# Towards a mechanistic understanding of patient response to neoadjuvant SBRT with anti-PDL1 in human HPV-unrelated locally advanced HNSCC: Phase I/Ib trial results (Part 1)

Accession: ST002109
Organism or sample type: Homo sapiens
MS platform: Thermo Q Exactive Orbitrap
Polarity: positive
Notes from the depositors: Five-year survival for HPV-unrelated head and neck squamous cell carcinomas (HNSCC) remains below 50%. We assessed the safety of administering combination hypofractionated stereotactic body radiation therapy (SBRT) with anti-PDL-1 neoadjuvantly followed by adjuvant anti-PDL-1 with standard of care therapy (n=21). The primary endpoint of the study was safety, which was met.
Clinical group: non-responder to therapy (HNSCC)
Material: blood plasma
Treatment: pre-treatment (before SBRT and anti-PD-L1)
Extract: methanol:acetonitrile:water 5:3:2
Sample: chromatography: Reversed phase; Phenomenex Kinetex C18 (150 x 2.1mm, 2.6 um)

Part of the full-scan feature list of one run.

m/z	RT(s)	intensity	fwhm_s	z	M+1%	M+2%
455.296	122	3.6e4	4	-	-	-
233.110	122	3.5e4	5	-	-	-
136.022	122	2.8e4	4	-	-	-
122.097	122	2.8e4	7	-	-	-
221.154	122	1.9e4	3	-	-	-
129.139	122	1.8e4	5	-	-	-
800.670	122	1.4e4	4	-	-	-
597.287	122	2.8e5	3	1	31	-
620.363	122	1.7e5	3	1	28	-
370.295	122	7.4e4	2	1	30	-
330.246	122	3.9e4	3	-	-	-
252.123	122	3.6e4	2	-	-	-
193.159	122	2.7e4	3	-	-	-
207.138	122	2.3e4	5	-	-	-
354.233	122	2.2e4	4	-	-	-
213.185	122	2.0e4	5	-	-	-
369.351	122	1.7e4	4	-	-	-
264.090	123	1.1e5	2	-	-	-
269.258	123	2.8e5	3	1	12	-
454.292	123	1.6e5	5	-	-	-
232.154	123	1.4e5	2	-	-	-
224.062	123	1.2e5	4	-	-	-
268.263	123	7.7e4	4	-	-	-
432.310	123	7.4e4	3	1	33	-
571.899	123	6.8e4	4	-	-	-
237.109	123	6.7e4	2	-	-	-
191.164	123	5.7e4	3	-	-	-
302.305	123	5.5e4	1	-	-	-
109.065	123	5.5e4	3	-	-	-
414.299	123	5.0e4	1	-	-	-
177.164	123	4.6e4	3	-	-	-
195.174	123	4.4e4	3	-	-	-
478.292	123	4.2e4	4	-	-	-
273.253	123	4.2e4	2	-	-	-
207.032	123	3.7e4	2	-	-	-
380.256	123	3.4e4	4	-	-	-
256.154	123	3.2e4	1	-	-	-
568.339	123	3.1e4	5	-	-	-
815.692	123	2.6e4	4	-	-	-
231.138	123	2.5e4	1	-	-	-
157.122	123	2.4e4	4	-	-	-
354.318	123	2.1e4	6	-	-	-
707.540	123	2.1e4	3	-	-	-
750.542	123	1.8e4	6	-	-	-
740.521	123	1.8e4	5	-	-	-
483.327	123	1.8e4	3	-	-	-
777.609	123	1.6e4	3	-	-	-
196.017	123	1.5e4	3	-	-	-
285.206	123	1.4e4	3	-	-	-
152.071	123	1.4e4	4	-	-	-
279.093	123	2.1e5	3	1	16	-
526.264	124	2.8e4	3	-	-	-
251.127	124	2.0e5	3	1	15	-
209.117	124	7.2e4	2	-	-	-
463.232	124	4.8e4	3	-	-	-
192.138	124	4.2e4	2	-	-	-
170.154	124	2.5e4	2	-	-	-
90.977	124	2.3e4	6	-	-	-
322.259	124	1.3e4	3	-	-	-
211.133	124	1.1e4	3	-	-	-
103.132	124	1.0e4	2	-	-	-
650.374	124	2.4e5	2	1	39	9
450.321	124	1.2e5	3	1	29	-
678.405	124	1.1e5	2	1	31	-
655.329	124	1.0e5	2	1	38	-
615.337	124	5.9e4	2	1	39	-
633.347	124	4.2e4	2	-	-	-
177.091	124	2.9e4	2	-	-	-
255.206	124	1.5e4	3	-	-	-
671.303	124	1.4e4	2	-	-	-
109.023	124	1.3e4	3	-	-	-
831.568	124	1.1e4	2	-	-	-
103.956	124	1.1e4	2	-	-	-
327.271	124	9.7e3	5	-	-	-
726.560	124	8.9e3	16	-	-	-
778.421	125	6.5e4	2	1	43	-
329.005	125	5.3e4	2	-	-	-
217.104	125	4.9e4	6	-	-	-
327.008	125	4.6e4	2	-	-	-
311.185	125	2.5e4	2	-	-	-
761.394	125	1.9e4	2	-	-	-
233.078	125	1.7e4	3	-	-	-
331.002	125	1.3e4	2	-	-	-
784.380	125	1.3e4	3	-	-	-
277.201	125	1.2e4	3	-	-	-
798.596	125	9.9e3	3	-	-	-
797.527	125	9.3e3	4	-	-	-
83.077	126	9.1e3	2	-	-	-
305.222	126	3.8e4	2	-	-	-
177.054	126	3.5e4	3	-	-	-
387.192	126	3.3e4	2	-	-	-
283.238	126	2.5e4	6	-	-	-
422.326	126	1.1e4	2	-	-	-
223.096	126	1.0e4	2	-	-	-
792.552	126	7.7e3	6	-	-	-
283.282	126	6.0e3	3	-	-	-
127.112	126	5.6e3	4	-	-	-
341.251	126	5.6e3	4	-	-	-
415.211	127	3.3e5	5	1	28	4
460.269	127	2.0e5	2	1	29	-
